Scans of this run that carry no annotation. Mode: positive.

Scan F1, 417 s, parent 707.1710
73.012/3
149.021/2
167.034/2
223.045/7
224.046/2
225.027/2
225.049/3
284.996/4
299.052/4
300.053/3
301.051/5
355.060/8
356.061/7
357.059/12
359.017/4
360.017/4
361.017/6
362.020/3
372.095/2
373.093/2
431.084/3
707.170/100

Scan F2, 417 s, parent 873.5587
299.250/1
369.784/1
373.247/1
571.314/1
873.559/100

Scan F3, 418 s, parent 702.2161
73.013/11
149.023/9
223.044/44
225.030/21
266.987/12
281.041/8
284.997/27
297.069/8
299.050/47
300.052/12
341.001/9
355.061/100
356.064/32
357.063/21
359.020/55
360.017/13
361.019/17
371.094/18
372.093/11
429.082/24
430.076/11
445.118/8

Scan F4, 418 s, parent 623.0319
269.924/4
287.935/5
289.932/7
291.925/5
329.949/4
331.943/12
333.939/5
351.952/10
352.936/4
353.946/5
393.963/24
413.971/13
415.966/13
455.983/20
457.979/6
475.991/23
477.986/38
478.987/5
540.004/100
541.006/9
558.015/34
623.032/90

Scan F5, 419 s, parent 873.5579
872.186/1
873.559/100

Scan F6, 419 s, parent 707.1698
181.065/5
284.801/5
286.995/6
299.050/10
356.061/6
357.055/5
359.026/6
360.020/7
369.255/5
431.077/5
537.492/7
705.390/6
707.169/100

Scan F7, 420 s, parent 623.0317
269.924/6
287.934/4
289.931/7
290.917/4
331.944/12
333.940/4
351.950/10
352.936/5
353.946/6
373.957/5
393.964/23
395.959/5
413.971/15
415.966/15
455.983/21
457.977/6
475.990/22
477.985/42
540.004/100
541.006/9
558.015/34
623.032/92

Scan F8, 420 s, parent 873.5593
415.029/1
873.559/100

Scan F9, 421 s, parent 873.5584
190.883/1
873.559/100

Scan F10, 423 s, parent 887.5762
383.226/2
571.308/1
887.574/100

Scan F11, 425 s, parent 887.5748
887.393/1
887.575/100

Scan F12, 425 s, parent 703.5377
81.035/11
84.995/18
95.055/18
97.070/10
108.999/19
109.072/14
111.088/17
123.090/14
125.105/14
127.012/22
137.107/22
145.025/53
151.125/17
207.193/33
225.204/22
299.050/11
299.248/23
355.060/13
369.255/100
370.260/31
387.265/32
388.270/14

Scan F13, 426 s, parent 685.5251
95.054/21
96.997/7
99.013/8
109.000/13
109.072/17
111.089/11
123.092/15
127.013/12
137.106/18
151.126/9
159.042/7
183.045/9
207.191/9
225.207/8
299.245/89
300.249/21
327.243/19
369.256/100
370.261/26
523.469/9
565.518/11
685.520/9

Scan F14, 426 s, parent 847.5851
108.999/12
111.088/5
127.012/14
137.109/5
145.028/6
171.042/6
183.046/9
201.056/5
207.191/7
297.231/13
299.245/100
300.249/23
327.243/6
369.254/84
370.259/21
371.263/6
387.268/9
407.276/7
425.284/7
443.298/6
523.468/6
844.182/8

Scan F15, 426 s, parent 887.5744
887.574/100

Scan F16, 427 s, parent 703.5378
83.051/6
84.995/9
95.054/15
96.997/10
97.071/7
108.999/13
109.072/12
111.087/13
123.090/13
125.105/6
127.013/26
137.106/18
145.025/47
151.125/12
207.192/17
225.205/23
243.217/9
299.246/24
369.255/100
370.259/25
387.266/32
388.269/8

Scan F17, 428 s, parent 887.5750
645.349/1
887.576/100

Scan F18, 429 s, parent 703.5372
81.036/11
84.996/17
95.054/16
96.998/10
108.999/33
109.072/16
111.088/26
123.089/24
125.106/12
127.012/28
137.107/20
145.025/59
151.125/19
207.192/18
225.205/30
243.218/15
299.244/30
355.062/18
369.255/100
370.259/38
387.265/35
388.273/14

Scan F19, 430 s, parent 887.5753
369.254/1
645.345/1
887.575/100

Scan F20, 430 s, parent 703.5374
84.995/12
95.054/10
96.997/10
97.070/10
108.999/18
109.071/16
111.087/12
123.089/14
125.104/10
127.012/21
137.106/18
145.025/41
151.122/10
207.191/23
225.203/21
243.215/8
299.249/21
355.059/10
369.256/100
370.260/26
387.266/28
388.270/10

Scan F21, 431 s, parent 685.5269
81.000/6
95.055/15
108.999/16
109.072/8
111.087/5
123.089/11
127.013/14
137.105/9
201.055/6
207.191/6
225.207/5
297.231/9
299.247/77
300.253/15
311.287/6
327.241/19
369.255/100
370.262/27
519.255/6
524.467/6
683.631/6
685.524/7

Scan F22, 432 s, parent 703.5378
81.000/7
81.036/9
84.995/12
95.055/12
96.997/12
97.070/11
108.999/13
109.073/15
111.087/9
123.090/10
127.011/24
137.107/10
145.024/49
151.124/11
207.192/16
225.206/30
299.244/24
355.059/11
369.256/100
370.261/16
387.267/29
388.272/12

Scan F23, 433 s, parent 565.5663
233.107/1
281.282/17
282.266/80
283.270/26
284.278/6
299.294/29
300.294/8
309.316/19
310.300/100
311.303/26
312.305/4
327.327/19
328.331/8
329.326/1
565.562/8

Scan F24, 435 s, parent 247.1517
83.029/2
91.021/2
98.028/2
107.031/11
120.054/9
121.057/2
124.059/100
125.062/6
148.063/25
154.051/5
165.093/8
166.089/1
189.094/3

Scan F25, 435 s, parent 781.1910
149.020/5
167.033/7
223.047/12
224.046/5
225.028/5
284.996/10
286.994/6
299.051/16
300.048/10
301.046/10
355.061/27
356.063/15
357.059/24
358.061/7
359.021/14
360.020/9
361.020/10
371.093/9
372.093/6
373.091/9
431.080/5
781.191/100

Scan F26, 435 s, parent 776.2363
73.012/9
167.033/13
223.047/39
225.026/13
266.985/8
281.038/15
284.997/27
297.068/7
299.049/49
300.050/13
301.050/8
341.011/10
355.061/100
356.060/31
357.059/21
359.020/44
360.019/15
361.017/10
371.093/32
372.093/11
429.084/23
430.083/10

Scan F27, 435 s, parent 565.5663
95.054/2
281.283/20
282.267/100
283.268/21
284.280/5
299.294/25
300.299/5
309.315/22
310.299/96
311.303/25
312.305/5
327.326/18
328.331/5
547.551/2
563.365/2
565.565/5

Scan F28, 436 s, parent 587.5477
90.941/1
419.114/2
437.194/2
475.177/2
475.984/2
558.012/7
585.467/2
586.040/2
587.547/100

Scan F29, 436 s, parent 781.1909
167.032/4
223.047/10
224.049/4
225.029/5
284.995/8
285.997/4
286.994/3
299.049/17
300.051/7
301.049/10
355.061/19
356.060/15
357.058/26
358.059/7
359.019/13
360.020/6
361.018/7
371.093/8
372.097/5
373.090/8
431.078/3
781.191/100

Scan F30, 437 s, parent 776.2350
73.012/8
149.019/9
167.034/8
223.047/25
225.026/11
266.985/7
281.038/12
284.997/27
297.069/8
299.050/49
300.051/16
341.008/11
355.061/100
356.062/30
357.059/19
359.020/42
360.020/18
371.092/28
372.093/12
373.088/7
429.082/20
430.084/12

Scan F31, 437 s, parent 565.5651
281.280/17
282.267/98
283.270/21
284.281/3
299.293/20
300.295/4
309.314/17
310.300/100
311.302/24
312.314/4
327.327/17
328.333/6
563.372/2
565.565/6

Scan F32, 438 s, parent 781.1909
223.047/9
225.030/9
284.997/11
286.997/10
299.051/16
300.050/16
301.050/11
343.007/5
355.062/24
356.061/28
357.059/26
358.060/5
359.021/15
360.020/9
361.015/13
371.090/10
372.098/6
373.086/9
374.091/5
430.085/5
431.081/5
781.191/100

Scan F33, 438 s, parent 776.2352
147.040/7
149.021/7
167.033/15
194.984/10
223.046/30
225.027/14
281.040/8
284.997/22
297.069/8
299.050/43
300.051/16
341.010/15
355.061/100
356.063/33
357.062/19
359.020/38
360.021/13
361.016/14
371.092/28
372.095/8
429.084/18
430.081/8

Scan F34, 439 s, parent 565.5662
82.912/2
190.880/2
281.282/18
282.266/85
283.271/22
284.285/4
299.292/21
300.296/4
309.314/17
310.299/100
311.302/24
312.314/2
327.326/22
328.330/6
563.374/2
565.563/7

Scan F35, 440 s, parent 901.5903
190.881/1
645.348/1
901.591/100

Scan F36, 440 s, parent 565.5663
190.882/2
281.282/12
282.267/100
283.268/19
284.280/7
299.295/17
300.298/3
309.317/15
310.299/93
311.305/18
312.306/3
327.328/14
328.328/4
329.334/2
565.565/5

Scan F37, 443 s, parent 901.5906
901.591/100

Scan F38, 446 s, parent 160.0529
103.026/4
115.027/14
117.029/14
120.033/5
130.039/100
132.055/11
142.041/5
143.046/12
158.075/5
160.052/26

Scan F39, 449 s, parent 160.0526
115.027/23
117.029/23
118.035/6
120.030/5
130.039/100
131.042/13
132.055/31
143.047/38
158.037/5
160.052/39

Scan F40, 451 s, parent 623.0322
125.965/6
269.924/5
287.934/4
289.931/9
291.926/5
329.946/6
331.944/13
333.942/5
351.952/8
353.947/6
393.965/24
395.959/5
413.971/16
415.966/15
455.982/20
457.979/6
475.990/27
477.986/37
540.005/100
541.007/10
558.016/33
623.031/84

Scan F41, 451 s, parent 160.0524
115.025/25
116.029/7
117.030/16
120.025/6
130.038/100
131.043/15
132.055/34
142.038/10
143.047/32
160.052/37

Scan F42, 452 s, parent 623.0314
125.964/4
287.935/5
289.931/8
291.927/5
329.949/5
331.943/12
333.939/4
351.953/10
371.962/4
391.969/4
393.963/24
395.960/4
413.970/14
415.966/15
455.982/21
457.978/7
475.989/24
477.986/36
540.004/100
541.007/9
558.015/32
623.031/78

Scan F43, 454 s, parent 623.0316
269.923/4
287.934/4
289.931/7
290.917/5
329.948/5
331.944/13
333.937/5
351.952/10
352.937/5
353.947/5
373.958/4
393.964/25
413.970/18
415.967/12
455.983/20
457.979/7
475.989/23
477.985/38
540.004/100
541.008/10
558.015/34
623.031/78

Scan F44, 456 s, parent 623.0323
125.965/4
269.922/5
287.934/5
289.931/7
290.915/5
291.927/4
331.945/12
333.940/4
351.952/10
353.947/5
373.959/4
393.964/25
413.970/16
415.967/17
455.983/20
457.979/6
475.989/22
477.986/36
540.004/100
541.007/9
558.015/33
623.032/84

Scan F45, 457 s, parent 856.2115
223.048/8
225.042/5
281.040/5
284.996/8
297.070/4
299.050/13
300.049/7
301.046/11
355.060/23
356.061/23
357.059/23
358.056/11
359.019/14
359.059/4
360.019/6
361.016/10
371.094/6
373.091/7
430.085/4
431.086/9
432.078/5
856.211/100

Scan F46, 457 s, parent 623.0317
245.922/4
287.936/5
289.930/7
290.914/4
291.927/4
311.937/4
329.946/4
331.944/13
351.953/8
353.946/4
393.964/23
395.961/5
413.970/14
415.967/14
455.984/18
457.979/8
475.991/20
477.985/35
540.004/100
541.006/9
558.015/35
623.031/79

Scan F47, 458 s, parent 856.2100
223.047/9
284.996/9
286.996/7
299.050/17
300.048/5
301.047/11
355.061/32
356.061/21
357.060/24
358.057/8
359.023/7
359.060/6
360.022/8
361.018/13
362.019/5
371.094/6
372.088/5
373.087/10
429.081/6
430.089/8
431.084/5
856.212/100

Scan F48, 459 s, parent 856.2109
223.046/10
225.043/7
284.997/7
285.998/5
286.995/11
299.049/11
300.055/7
301.049/14
355.060/28
356.062/30
357.059/40
358.059/15
359.020/19
360.021/12
361.018/10
371.093/8
372.093/6
373.090/12
429.086/6
430.081/8
431.080/13
856.211/100

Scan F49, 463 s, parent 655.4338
123.017/4
158.941/4
169.111/4
197.112/5
244.116/16
245.111/5
283.253/6
445.267/25
446.277/6
460.289/88
461.297/30
462.293/6
478.302/4
655.434/100

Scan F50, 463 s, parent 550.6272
219.095/2
229.140/5
298.331/3
326.201/3
327.198/2
493.998/3
548.270/3
550.627/100

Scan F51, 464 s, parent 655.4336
162.976/3
169.110/2
213.147/2
244.115/4
255.120/4
310.208/3
311.279/3
360.183/3
417.235/3
418.241/3
445.267/34
446.269/8
460.291/92
461.294/41
462.304/4
463.302/2
653.272/2
655.433/100

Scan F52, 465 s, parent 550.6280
229.138/8
237.094/3
270.235/3
296.320/2
298.337/5
326.201/4
550.626/100

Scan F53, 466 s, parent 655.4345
190.883/2
244.113/6
245.120/3
255.121/4
417.231/4
437.194/3
443.280/4
445.264/22
446.269/10
460.291/95
461.293/30
462.293/4
463.276/3
478.301/4
655.434/100

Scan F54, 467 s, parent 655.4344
184.868/4
193.058/3
213.141/3
244.114/8
255.126/3
417.238/4
418.242/3
440.245/3
443.282/4
445.267/35
446.270/7
460.288/100
461.295/28
462.291/5
655.435/91

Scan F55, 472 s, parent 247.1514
83.026/2
98.027/1
107.031/12
120.052/6
124.060/100
125.063/4
148.063/19
149.063/2
154.050/3
165.091/11
189.091/2

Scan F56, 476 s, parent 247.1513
107.029/7
120.054/4
121.054/2
124.060/100
125.062/6
148.062/20
154.049/3
165.091/11

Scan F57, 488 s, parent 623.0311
125.964/6
274.917/4
287.936/5
289.929/6
291.928/8
309.939/4
331.944/15
351.952/9
353.945/6
373.954/5
393.964/20
413.971/12
415.964/14
455.983/20
457.981/8
475.989/27
477.986/39
478.982/4
540.004/100
541.006/12
558.015/30
623.033/77

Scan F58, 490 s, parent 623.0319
269.921/7
274.919/5
287.932/5
289.929/8
290.913/5
291.924/5
331.945/15
333.936/5
351.953/10
373.957/6
393.963/25
413.970/13
415.966/19
455.983/23
457.977/9
475.991/25
477.985/40
478.980/5
540.003/100
541.008/12
558.016/36
623.033/89

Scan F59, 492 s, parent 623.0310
269.924/6
287.936/6
289.932/9
291.926/5
329.948/7
331.945/14
333.940/4
351.950/13
353.946/5
373.955/5
393.963/30
395.960/5
413.971/15
415.965/15
455.981/20
457.980/7
475.991/28
477.986/47
540.004/100
541.008/9
558.013/36
623.031/86

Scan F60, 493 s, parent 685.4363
685.438/100

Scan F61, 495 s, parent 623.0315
125.963/6
269.924/5
274.918/4
287.936/4
290.914/7
329.947/4
331.945/15
351.951/8
353.941/5
373.955/5
393.964/20
413.969/13
415.963/9
455.985/18
457.977/6
475.989/18
477.984/38
540.003/100
541.006/11
558.015/33
559.016/5
623.031/99

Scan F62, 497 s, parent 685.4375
685.437/100

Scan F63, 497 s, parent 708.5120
196.971/4
437.190/4
439.199/11
440.203/7
441.204/5
495.264/69
496.270/23
497.266/5
551.328/100
552.328/26
553.341/8
607.391/69
608.397/32
609.395/8
663.452/45
664.460/41
665.459/7

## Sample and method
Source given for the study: Skin microbe isolates
Instrument: impact HD
Preparation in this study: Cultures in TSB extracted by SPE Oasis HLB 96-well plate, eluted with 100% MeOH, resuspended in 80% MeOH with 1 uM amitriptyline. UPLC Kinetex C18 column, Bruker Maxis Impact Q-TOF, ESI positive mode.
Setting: human skin isolate
Medium: TSB
Extract: SPE HLB, 100% MeOH elution
Material: culture extract of skin isolate
Dataset: Human Skin Microbiome Isolates
